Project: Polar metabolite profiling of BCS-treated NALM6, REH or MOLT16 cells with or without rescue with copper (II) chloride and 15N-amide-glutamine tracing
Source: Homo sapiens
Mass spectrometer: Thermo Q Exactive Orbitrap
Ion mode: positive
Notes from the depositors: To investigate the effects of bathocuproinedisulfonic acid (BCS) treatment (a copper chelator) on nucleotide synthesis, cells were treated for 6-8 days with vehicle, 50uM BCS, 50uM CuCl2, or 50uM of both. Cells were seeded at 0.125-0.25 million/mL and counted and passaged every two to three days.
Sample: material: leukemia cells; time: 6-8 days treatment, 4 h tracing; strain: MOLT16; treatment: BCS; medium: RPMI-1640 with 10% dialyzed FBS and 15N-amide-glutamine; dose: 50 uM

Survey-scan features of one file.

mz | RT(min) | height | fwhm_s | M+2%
85.076 | 0.09 | 2.0e7 | 12 | -
154.990 | 0.09 | 8.9e5 | 9 | -
193.109 | 0.09 | 8.5e5 | 9 | -
111.092 | 0.24 | 1.9e6 | 18 | -
85.076 | 0.37 | 1.7e7 | 11 | -
85.076 | 0.72 | 2.0e7 | 12 | -
112.087 | 0.72 | 2.5e6 | 38 | -
128.118 | 0.72 | 2.0e6 | 32 | -
119.082 | 0.72 | 1.1e6 | 27 | -
138.103 | 0.72 | 1.0e6 | 115 | -
103.087 | 0.99 | 2.5e6 | 33 | -
124.087 | 1.14 | 6.7e7 | 9 | -
98.071 | 1.14 | 9.5e6 | 9 | -
124.087 | 1.34 | 8.0e7 | 12 | -
124.087 | 1.44 | 9.6e7 | 12 | -
98.071 | 1.44 | 1.4e7 | 34 | -
123.079 | 1.44 | 1.6e6 | 32 | -
125.084 | 1.44 | 9.4e5 | 20 | -
85.076 | 1.59 | 1.3e7 | 18 | -
904.588 | 1.69 | 4.6e6 | 13 | 25
812.541 | 1.69 | 1.3e6 | 13 | -
838.552 | 1.69 | 1.3e6 | 12 | -
836.537 | 1.69 | 1.1e6 | 13 | -
887.560 | 1.69 | 9.0e5 | 13 | 26
790.555 | 1.72 | 2.2e6 | 13 | -
627.531 | 1.72 | 1.7e6 | 12 | 15
84.508 | 1.72 | 1.3e6 | 10 | -
840.566 | 1.72 | 9.0e5 | 13 | -
768.547 | 1.74 | 5.7e6 | 34 | 15
724.522 | 1.74 | 4.6e6 | 25 | 16
752.552 | 1.74 | 3.7e6 | 31 | 19
750.534 | 1.74 | 2.3e6 | 25 | -
748.520 | 1.74 | 1.9e6 | 23 | -
776.551 | 1.74 | 9.3e5 | 25 | -
794.563 | 1.74 | 8.7e5 | 23 | -
796.579 | 1.74 | 8.3e5 | 25 | -
834.598 | 1.77 | 2.6e6 | 13 | -
836.607 | 1.77 | 2.3e6 | 12 | -
766.532 | 1.77 | 1.1e6 | 25 | -
538.521 | 1.77 | 8.8e5 | 13 | -
